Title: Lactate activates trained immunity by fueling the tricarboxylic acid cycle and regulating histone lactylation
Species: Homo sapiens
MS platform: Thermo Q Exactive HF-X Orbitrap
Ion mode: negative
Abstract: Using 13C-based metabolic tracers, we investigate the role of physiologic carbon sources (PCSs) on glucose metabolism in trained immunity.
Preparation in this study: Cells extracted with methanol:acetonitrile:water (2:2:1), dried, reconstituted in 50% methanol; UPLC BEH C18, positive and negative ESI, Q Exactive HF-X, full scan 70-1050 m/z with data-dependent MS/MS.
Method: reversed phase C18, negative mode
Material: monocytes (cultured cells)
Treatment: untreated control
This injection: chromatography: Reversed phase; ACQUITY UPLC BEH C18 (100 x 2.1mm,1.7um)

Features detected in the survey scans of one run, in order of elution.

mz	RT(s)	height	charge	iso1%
84.991	292	1.4e4	-	-
132.031	292	5.5e3	-	-
116.072	292	3.6e4	-	-
151.062	292	5.6e3	-	-
146.029	292	5.5e3	-	-
117.020	292	2.2e4	-	-
71.014	292	1.3e4	-	-
126.905	293	1.6e4	-	-
145.051	293	1.3e4	-	-
159.030	293	4.6e3	-	-
88.041	294	5.9e4	-	-
124.041	294	4.4e4	-	-
116.036	294	2.6e4	-	-
115.004	294	7.4e3	-	-
110.976	294	3.5e4	-	-
138.988	294	3.5e4	-	-
125.098	294	2.0e4	1	10
104.954	294	1.2e4	-	-
122.025	294	4.9e4	-	-
130.051	294	2.0e4	-	-
99.009	294	1.1e4	-	-
91.004	294	4.7e3	-	-
138.020	295	1.2e5	-	-
94.981	295	3.9e4	-	-
71.014	295	1.3e4	-	-
145.051	295	1.3e4	-	-
75.009	296	1.0e5	-	-
124.041	296	4.4e4	-	-
101.025	296	3.5e4	-	-
133.015	296	3.4e4	-	-
149.061	296	1.9e4	1	8
88.041	296	6.0e4	-	-
138.988	296	3.4e4	-	-
127.015	296	3.3e4	-	-
116.072	296	3.3e4	-	-
136.910	296	1.1e4	-	-
85.030	296	7.8e3	-	-
91.004	296	4.6e3	-	-
119.035	297	3.5e4	-	-
116.036	297	2.9e4	-	-
75.009	298	1.0e5	-	-
150.056	298	1.1e4	-	-
145.051	298	1.4e4	-	-
128.878	298	8.0e3	-	-
122.025	299	5.4e4	-	-
119.035	299	3.2e4	-	-
108.997	299	3.1e4	-	-
129.020	299	1.4e4	-	-
110.976	299	4.2e4	-	-
126.031	299	3.1e4	-	-
151.062	299	5.8e3	-	-
102.957	300	3.3e4	-	-
146.939	300	1.3e5	-	-
126.905	300	1.6e4	-	-
112.052	300	1.1e5	-	-
88.041	300	6.5e4	-	-
111.020	300	5.8e4	-	-
122.025	300	5.0e4	-	-
130.088	300	4.7e4	-	-
134.048	300	2.2e4	-	-
135.032	300	5.7e3	-	-
101.025	301	3.9e4	-	-
155.108	301	4.8e3	-	-
96.970	301	3.9e4	-	-
138.988	302	3.4e4	-	-
119.035	302	3.0e4	-	-
91.004	302	4.7e3	-	-
108.997	303	2.9e4	-	-
112.052	303	1.2e5	-	-
88.041	303	6.2e4	-	-
151.027	303	5.5e4	1	4
110.976	303	3.8e4	-	-
119.947	303	2.1e4	-	-
133.015	303	3.9e4	-	-
145.062	303	1.3e4	-	-
102.957	304	3.4e4	-	-
118.041	304	9.6e3	-	-
143.866	304	4.9e3	-	-
75.009	304	1.1e5	-	-
122.025	304	5.2e4	-	-
126.881	304	1.2e4	-	-
108.997	305	2.9e4	-	-
91.004	305	4.4e3	-	-
110.976	305	3.5e4	-	-
96.970	305	4.0e4	-	-
116.072	305	3.3e4	-	-
140.987	305	1.8e4	-	-
151.062	305	6.1e3	-	-
96.960	306	2.6e4	-	-
146.046	306	8.0e3	-	-
138.988	307	3.7e4	-	-
134.048	307	1.8e4	-	-
76.970	307	9.9e3	-	-
99.045	307	9.9e3	-	-
88.041	307	6.3e4	-	-
124.041	307	4.5e4	-	-
102.957	307	3.7e4	-	-
71.014	307	1.2e4	-	-
126.004	308	1.1e4	-	-
79.958	308	4.8e3	-	-
